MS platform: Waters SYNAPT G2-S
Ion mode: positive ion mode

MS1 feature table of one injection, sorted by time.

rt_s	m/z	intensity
1033	1096.659	9.2e2
1033	491.308	8.7e2
1033	1140.684	7.7e2
1033	1184.710	6.8e2
1035	656.399	1.0e3
1035	503.292	6.6e2
1035	513.823	5.7e2
1039	419.301	6.7e2
1039	330.254	6.4e2
1039	327.237	6.1e2
1040	240.692	8.4e2
1040	576.333	6.4e2
1040	488.278	6.2e2
1041	275.182	1.2e3
1041	385.247	7.2e2
1041	344.223	7.1e2
1041	493.287	1.3e3
1041	325.158	1.0e3
1041	342.229	9.5e2
1041	398.255	9.0e2
1041	448.276	7.6e2
1041	359.165	7.0e2
1042	171.113	1.1e3
1042	677.405	7.5e2
1042	380.232	5.6e2
1045	655.395	8.8e2
1045	358.219	7.1e2
1045	432.251	6.7e2
1045	360.195	6.4e2
1046	311.689	9.8e2
1046	283.699	6.1e2
1046	274.205	5.9e2
1047	354.284	1.2e3
1047	327.233	1.1e3
1047	302.178	1.2e3
1047	605.062	8.8e2
1047	529.302	8.5e2
1047	442.059	8.4e2
1047	176.628	8.0e2
1047	290.706	7.9e2
1047	651.303	7.4e2
1047	175.133	7.3e2
1047	249.188	6.1e2
1047	299.305	5.8e2
1049	338.050	8.7e2
1049	302.175	7.2e2
1050	283.202	6.9e2
1050	521.270	6.5e2
1050	516.289	5.6e2
1051	464.248	1.0e3
1051	398.751	9.2e2
1051	379.731	9.2e2
1051	345.722	8.8e2
1051	309.708	8.5e2
1051	344.231	8.0e2
1051	169.626	7.1e2
1051	358.225	5.6e2
1052	228.685	1.3e3
1052	324.707	1.2e3
1052	425.238	9.6e2
1052	241.675	9.5e2
1052	227.139	8.2e2
1052	297.715	7.1e2
1052	516.299	5.8e2
1052	514.315	5.6e2
1052	295.225	5.6e2
1052	192.141	1.1e3
1052	323.199	1.0e3
1052	368.723	9.7e2
1052	559.324	9.4e2
1052	234.112	8.1e2
1052	225.652	7.4e2
1052	717.061	7.3e2
1052	479.277	6.5e2
1052	352.232	6.1e2
1052	560.334	1.2e3
1052	347.163	1.1e3
1052	715.061	9.2e2
1052	341.713	7.9e2
1052	268.201	7.4e2
1052	297.200	7.2e2
1052	609.056	5.8e2
1054	493.283	1.1e3
1054	660.061	8.6e2
1054	495.063	8.1e2
1054	530.288	7.8e2
1054	436.254	7.3e2
1054	529.305	6.8e2
1055	371.232	1.2e3
1055	227.175	1.2e3
1055	493.275	1.0e3
1055	313.185	1.0e3
1055	445.237	8.9e2
1055	292.140	8.8e2
1055	478.265	8.3e2
1055	294.670	7.8e2
1055	133.100	7.6e2
1055	335.197	6.7e2
1055	648.379	6.7e2
1055	357.727	6.5e2
1055	420.286	1.1e3
1055	361.179	1.0e3
1055	380.749	8.8e2
1055	393.737	7.4e2
1055	512.415	6.9e2
1055	422.238	6.7e2
1055	715.067	6.5e2
1055	316.230	6.2e2
1055	315.136	6.1e2
1055	283.263	5.9e2
1055	169.110	1.2e3
1055	512.279	1.1e3
1055	344.223	1.0e3
1055	340.746	9.9e2
1055	504.284	8.8e2
1055	327.224	7.9e2
1055	336.053	7.2e2
1055	403.737	6.7e2
1055	556.440	6.1e2
1055	302.694	5.7e2
1058	714.067	7.5e2
1058	365.736	6.6e2
1060	405.235	5.9e2
1061	503.423	9.2e2
1061	373.739	8.6e2
1061	499.292	7.0e2
1061	297.082	6.5e2
1061	375.276	8.3e2
1061	603.064	7.5e2
1061	436.747	7.3e2
1061	371.734	6.0e2
1063	324.707	1.1e3
1063	296.209	5.8e2
1063	280.672	9.0e2
1063	221.677	6.9e2
1063	361.214	5.6e2
1064	351.226	1.1e3
1064	344.229	7.3e2
1064	304.722	6.3e2
1065	273.704	1.3e3
1065	199.162	9.5e2
1065	376.306	6.1e2
1065	449.256	1.2e3
1065	309.710	8.4e2
1065	149.060	8.1e2
1065	255.193	6.6e2
1065	479.241	6.2e2
1065	621.293	1.1e3
1065	360.225	9.1e2
1065	189.482	6.7e2
1065	448.276	6.5e2
1065	376.744	6.2e2
1065	732.543	6.1e2
1065	554.054	6.0e2
1065	330.706	5.9e2
1066	60.081	7.6e2
1066	359.217	7.4e2
1066	341.246	7.1e2
1066	197.639	6.8e2
1067	294.668	9.3e2
1067	313.187	8.3e2
1067	403.232	9.2e2
1067	635.319	5.9e2
1067	279.232	5.6e2
1068	291.173	1.0e3
1068	438.299	6.8e2
1072	333.145	6.0e2
1072	493.287	6.4e2
1072	410.259	6.3e2
1072	402.737	6.9e2
1075	275.182	1.1e3
1075	492.284	1.0e3
1075	332.219	6.9e2
1077	571.317	1.1e3
1077	559.324	5.9e2
1078	311.188	7.8e2
1078	262.195	5.9e2
1078	327.231	7.0e2
1078	245.142	6.7e2
1078	607.056	6.3e2
1080	365.239	8.5e2
1080	343.724	7.5e2
1080	365.232	1.2e3
1080	365.730	9.0e2
1080	531.319	6.6e2
1081	449.260	7.0e2
1081	324.708	6.9e2
1081	343.230	1.2e3
1086	275.178	9.0e2
1086	227.176	8.8e2
1086	245.645	8.8e2
1086	559.300	7.0e2
1086	297.713	6.7e2
1086	307.223	5.9e2
1086	228.267	5.9e2
1088	171.112	1.0e3
1088	449.249	9.9e2
1088	206.165	9.4e2
1088	306.217	9.0e2
1088	560.334	8.1e2
